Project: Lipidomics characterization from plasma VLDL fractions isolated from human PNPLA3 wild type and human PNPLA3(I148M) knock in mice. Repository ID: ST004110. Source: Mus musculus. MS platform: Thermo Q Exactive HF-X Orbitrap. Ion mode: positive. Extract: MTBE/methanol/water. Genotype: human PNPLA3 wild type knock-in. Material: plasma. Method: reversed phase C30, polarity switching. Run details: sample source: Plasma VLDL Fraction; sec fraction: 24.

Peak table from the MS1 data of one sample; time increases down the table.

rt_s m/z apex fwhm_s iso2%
1318 277.1281 4.8e5 11 -
1318 386.3777 4.8e5 7 -
1318 201.1639 4.4e5 6 -
1318 305.2472 4.4e5 5 -
1318 419.3153 4.2e5 6 -
1318 245.2264 3.9e5 4 -
1318 723.5120 3.9e5 6 -
1318 637.6243 3.5e5 11 -
1318 224.9066 3.3e5 8 -
1318 645.6656 3.2e5 34 -
1318 986.8899 3.1e5 59 -
1318 261.2576 3.0e5 7 -
1318 364.3051 2.5e5 5 -
1318 329.2450 2.2e5 7 -
1318 207.1492 2.2e5 30 -
1318 368.3161 2.0e5 8 -
1318 327.3022 1.9e5 8 -
1318 306.3002 1.9e5 5 -
1318 591.5651 1.6e5 9 -
1318 600.4686 1.6e5 10 -
1319 217.1951 5.3e5 6 -
1319 271.2265 4.9e5 8 -
1319 261.2424 4.9e5 6 -
1319 354.3366 4.6e5 16 -
1319 384.3471 4.0e5 10 -
1319 1041.9360 3.6e5 5 -
1319 272.9696 3.5e5 9 -
1319 420.3318 3.3e5 7 -
1319 340.3322 2.9e5 37 -
1319 235.1302 2.9e5 66 -
1319 241.1294 2.8e5 249 -
1319 240.1705 2.2e5 217 -
1319 255.2178 2.2e5 19 -
1319 561.5721 2.1e5 24 -
1319 371.3153 2.1e5 7 -
1319 371.1019 2.0e5 10 -
1319 496.3850 2.0e5 11 -
1319 619.5963 1.9e5 13 -
1319 469.3934 1.9e5 14 -
1319 674.6227 1.8e5 9 -
1319 248.1869 1.8e5 29 -
1319 595.5231 1.7e5 7 -
1319 432.2804 1.6e5 23 -
1319 224.1500 1.6e5 21 -
1320 304.2493 5.9e5 220 -
1320 290.2687 5.2e5 10 -
1320 700.6058 4.9e5 17 -
1320 213.1597 4.8e5 171 -
1320 332.1488 3.6e5 10 -
1320 276.1191 3.3e5 13 -
1320 679.6350 3.2e5 16 -
1320 255.0853 2.7e5 41 -
1320 533.5408 2.7e5 47 -
1320 214.2165 2.6e5 68 -
1320 549.5373 2.6e5 19 -
1320 771.6718 2.6e5 9 -
1320 283.1870 2.4e5 23 -
1320 269.1605 2.2e5 18 -
1320 537.5252 2.1e5 3 -
1320 208.1696 2.0e5 8 -
1320 268.1398 1.9e5 33 -
1320 272.1857 1.7e5 12 -
1321 510.4051 4.1e5 6 -
1321 1001.8870 3.5e5 15 -
1321 397.3828 3.2e5 5 -
1321 669.6284 2.8e5 28 -
1321 964.9110 2.7e5 37 -
1321 659.6016 2.2e5 10 -
1321 262.0502 2.0e5 11 -
1321 277.2020 1.5e5 5 -
1322 742.6508 4.6e5 5 -
1322 241.2022 2.9e5 10 -
1322 658.5103 2.6e5 81 -
1322 361.0335 2.6e5 5 -
1322 962.8562 2.4e5 3 -
1322 354.2852 1.8e5 10 -
1322 522.5083 1.6e5 10 -
1322 261.1960 1.6e5 8 -
1322 294.9387 1.5e5 8 -
1323 752.5211 3.0e5 45 -
1323 875.7540 2.0e5 18 -
1323 886.8231 6.3e5 7 -
1323 215.1754 2.1e5 12 -
1323 212.1757 1.7e5 14 -
1324 337.1045 3.6e5 17 -
1324 765.7196 2.3e5 12 -
1324 406.2930 1.9e5 12 -
1324 475.3937 1.9e5 27 -
1324 323.1453 1.8e5 15 -
1324 226.2032 1.8e5 3 -
1324 221.1758 1.7e5 10 -
1324 646.6691 1.7e5 9 -
1325 215.0791 4.3e5 15 -
1325 392.3134 3.7e5 16 -
1325 272.1547 2.9e5 15 -
1325 605.5501 1.8e5 6 -
1325 278.1600 1.5e5 14 -
1325 547.2890 1.4e5 16 -
1326 310.2351 6.2e5 15 -
1326 989.8637 2.8e5 10 -
